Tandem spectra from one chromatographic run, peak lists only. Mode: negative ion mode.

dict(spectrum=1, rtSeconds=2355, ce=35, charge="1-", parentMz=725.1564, mass_to_charge=[477.1650,519.1824,561.1025,680.6376,681.2697], i=[4.6,100.0,6.2,4.0,22.5])

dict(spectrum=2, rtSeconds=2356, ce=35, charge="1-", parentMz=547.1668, mass_to_charge=[429.2213,447.2443,489.1866,503.1832,529.2206], i=[65.4,26.2,11.7,100.0,54.5])

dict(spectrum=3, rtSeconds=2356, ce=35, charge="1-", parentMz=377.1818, mass_to_charge=[119.0509,215.0999,257.1961,274.9828,289.2521,305.0067,315.1141,317.2343,329.1829,331.1224,341.3773,347.2409,359.2849,362.0711], i=[11.8,100.0,23.1,18.4,19.2,26.6,15.6,19.5,18.5,35.6,23.5,17.0,74.3,10.5])

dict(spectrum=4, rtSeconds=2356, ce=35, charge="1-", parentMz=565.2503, mass_to_charge=[389.2972,403.2577,519.2672,521.3073,546.7133,547.3799], i=[7.8,6.4,100.0,5.6,4.2,4.5])

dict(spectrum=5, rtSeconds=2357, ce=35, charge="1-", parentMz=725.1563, mass_to_charge=[477.1085,519.1368,561.0742,681.1686], i=[4.2,100.0,9.1,42.7])

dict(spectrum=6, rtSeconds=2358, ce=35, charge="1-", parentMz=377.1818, mass_to_charge=[171.1728,197.1078,215.0564,221.1477,235.1663,289.2332,299.1762,313.0504,317.3432,329.0996,331.2573,333.2797,341.2799,359.3969], i=[8.2,6.2,100.0,5.8,8.2,4.2,6.6,4.2,4.2,28.8,91.2,15.3,21.8,75.6])

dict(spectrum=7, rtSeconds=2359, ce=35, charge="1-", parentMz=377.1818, mass_to_charge=[179.1058,215.1046,241.2248,246.2126,256.9982,281.2379,289.2028,299.1548,317.1640,331.2067,333.2545,345.0789,349.8955,359.3075], i=[6.5,10.9,8.0,12.2,10.2,6.1,16.6,8.6,8.7,47.5,25.6,9.9,8.0,100.0])

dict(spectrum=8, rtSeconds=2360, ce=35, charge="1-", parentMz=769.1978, mass_to_charge=[239.0782,240.0577,254.9763,283.0072,284.0509,299.0316,313.1678,341.1756,469.2042,605.1126,623.2034,701.2383,751.2452], i=[6.4,9.7,10.1,16.5,18.6,100.0,5.9,8.6,6.4,4.6,96.1,5.1,7.3])

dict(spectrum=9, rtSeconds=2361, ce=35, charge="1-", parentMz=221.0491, mass_to_charge=[120.8945], i=[100.0])

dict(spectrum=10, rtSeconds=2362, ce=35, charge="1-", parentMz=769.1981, mass_to_charge=[239.0510,240.0809,255.1197,283.0482,284.0754,298.0696,299.1565,313.1810,341.1887,469.2198,605.1368,623.1943,701.2393,750.9196], i=[7.0,8.8,9.4,14.8,15.5,6.4,100.0,8.7,8.1,5.5,5.8,88.0,4.2,8.0])

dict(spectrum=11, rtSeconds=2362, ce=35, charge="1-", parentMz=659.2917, mass_to_charge=[212.9200,409.4672,411.0104,417.3405,497.2416,536.2921,539.0358,553.4050,569.2510,571.3297,585.3268,615.2191,623.2047,641.1568], i=[16.7,14.4,16.7,15.4,42.1,18.5,17.6,14.2,14.3,83.5,34.3,73.9,28.9,100.0])

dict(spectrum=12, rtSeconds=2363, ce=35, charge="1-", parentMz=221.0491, mass_to_charge=[120.8718], i=[100.0])

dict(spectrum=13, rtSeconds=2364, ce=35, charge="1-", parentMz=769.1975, mass_to_charge=[239.0644,240.0853,255.1049,283.0054,284.0916,298.2486,299.1059,313.1448,341.1549,469.2596,597.0366,623.1585,701.1671,750.9999], i=[8.5,12.7,9.9,13.9,19.5,8.2,100.0,7.2,8.0,5.0,4.3,94.4,5.1,8.1])

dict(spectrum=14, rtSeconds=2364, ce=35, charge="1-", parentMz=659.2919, mass_to_charge=[275.1976,417.2715,453.2762,479.4673,483.2643,497.2079,499.2504,553.6050,569.2274,571.4153,584.8912,612.9715,615.3188,641.2522], i=[20.7,17.1,35.6,19.9,24.1,43.1,17.7,16.3,65.5,82.3,22.2,33.0,73.0,100.0])

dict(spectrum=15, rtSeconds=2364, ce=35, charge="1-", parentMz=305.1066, mass_to_charge=[96.8687,261.1198], i=[100.0,6.6])

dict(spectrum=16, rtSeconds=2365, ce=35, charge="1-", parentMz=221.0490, mass_to_charge=[120.9047], i=[100.0])

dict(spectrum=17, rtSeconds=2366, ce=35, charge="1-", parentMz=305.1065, mass_to_charge=[160.9628,173.0041,186.9210,203.2035,204.9655,217.0870,243.0195,259.0204,261.1146,273.0573,286.9987,290.2909], i=[5.7,4.6,5.5,6.0,22.5,4.5,8.8,9.6,100.0,5.1,4.8,4.5])

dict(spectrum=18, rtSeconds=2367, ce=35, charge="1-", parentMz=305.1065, mass_to_charge=[96.8745,261.1393], i=[100.0,5.4])

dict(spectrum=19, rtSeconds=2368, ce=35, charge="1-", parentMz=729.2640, mass_to_charge=[327.0921,481.2249,525.1808,549.4601,553.3748,568.4260,569.1916,595.3956,627.3694,685.3110,697.2618,710.6321,711.3665,719.5173], i=[13.5,51.0,12.1,16.9,34.6,29.3,17.7,10.6,20.0,100.0,15.2,25.4,89.1,15.7])

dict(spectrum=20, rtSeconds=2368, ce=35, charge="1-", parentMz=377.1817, mass_to_charge=[215.9912,241.2507,275.8975,290.2852,299.9509,303.9806,315.8120,317.1216,330.1835,331.3809,332.1385,334.3700,359.3129,360.2511], i=[100.0,19.4,31.1,8.1,9.6,10.9,19.4,36.3,7.1,37.9,67.4,22.3,10.6,15.5])

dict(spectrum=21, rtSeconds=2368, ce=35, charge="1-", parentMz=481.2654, mass_to_charge=[161.0243,259.3022,301.2589,319.2913,381.1121,421.3545,463.2620], i=[5.6,26.4,7.7,10.2,20.0,55.6,100.0])

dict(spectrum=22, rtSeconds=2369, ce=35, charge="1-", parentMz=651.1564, mass_to_charge=[285.0880,327.1012,429.1630,447.1295,488.2629,489.1722,591.1940], i=[25.5,5.7,4.2,100.0,5.4,45.5,4.9])

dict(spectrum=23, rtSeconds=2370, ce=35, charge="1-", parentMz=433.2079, mass_to_charge=[135.1541,161.1372,179.1909,236.9592,253.1168,270.1560,313.1681,373.2382,387.1895,389.0738,401.4188,415.2250], i=[8.2,20.5,4.3,5.3,4.4,6.3,14.8,7.7,100.0,15.8,4.3,28.0])

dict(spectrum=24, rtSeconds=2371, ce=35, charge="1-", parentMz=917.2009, mass_to_charge=[458.6741,477.4175,507.3090,537.6002,631.2377,669.4738,719.2446,741.5380,755.5412,797.3149,831.5364,873.5516,885.1019,899.5993], i=[74.9,78.7,56.8,52.7,46.9,32.3,80.1,40.3,56.6,73.2,63.3,100.0,51.2,96.6])

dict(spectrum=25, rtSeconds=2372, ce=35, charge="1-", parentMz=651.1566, mass_to_charge=[285.0713,327.0913,447.1223,488.3261,489.1411,591.1591], i=[27.3,5.5,100.0,7.5,46.0,4.3])

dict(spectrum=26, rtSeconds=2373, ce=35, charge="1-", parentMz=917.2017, mass_to_charge=[501.4115,507.0762,530.3497,585.4484,695.6113,741.5628,755.3548,763.2784,830.0126,839.2987,855.4731,873.2830,899.2289], i=[10.3,18.8,16.3,15.6,16.2,94.6,26.9,14.5,26.2,11.4,14.5,100.0,35.1])

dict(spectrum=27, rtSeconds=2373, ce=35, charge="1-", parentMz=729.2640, mass_to_charge=[305.1469,327.1550,481.3157,507.3923,525.2798,553.4352,567.3588,568.1909,627.1143,653.3138,669.5184,685.0793,710.2867,711.3929], i=[15.2,9.2,40.8,12.4,38.6,18.3,13.0,53.1,14.3,21.0,10.4,57.8,25.3,100.0])

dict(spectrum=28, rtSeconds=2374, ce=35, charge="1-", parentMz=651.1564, mass_to_charge=[285.0905,327.0724,447.1265,488.1001,489.1103], i=[23.6,6.9,100.0,4.3,48.4])

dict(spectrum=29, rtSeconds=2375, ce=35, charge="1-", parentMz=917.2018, mass_to_charge=[413.3588,483.3218,530.9775,539.3824,671.2235,694.3084,705.9410,755.4326,763.1707,770.9932,775.3484,801.4058,873.6716,899.3966], i=[32.2,58.4,31.0,56.9,39.9,37.7,39.6,100.0,79.6,97.8,62.0,71.6,70.6,52.5])

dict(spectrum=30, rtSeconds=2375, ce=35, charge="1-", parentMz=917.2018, mass_to_charge=[531.4516,585.4103,600.2695,708.9052,750.1520,762.0865,762.9725,814.5593,826.5074,830.1980,874.1733,874.9681,900.5273], i=[63.1,22.2,38.2,23.3,11.6,9.7,13.7,45.7,24.4,36.4,32.7,13.6,100.0])

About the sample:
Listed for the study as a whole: Petroselinum crispum, blank sample
Mass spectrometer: LTQ-FT (Thermo Fisher Scientific)
Sample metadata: treatment: greenhouse grown, 15N labeled; organism: Petroselinum crispum; tissue: shoot; cultivar: Paramount
Project: LC-MS analysis of parsley
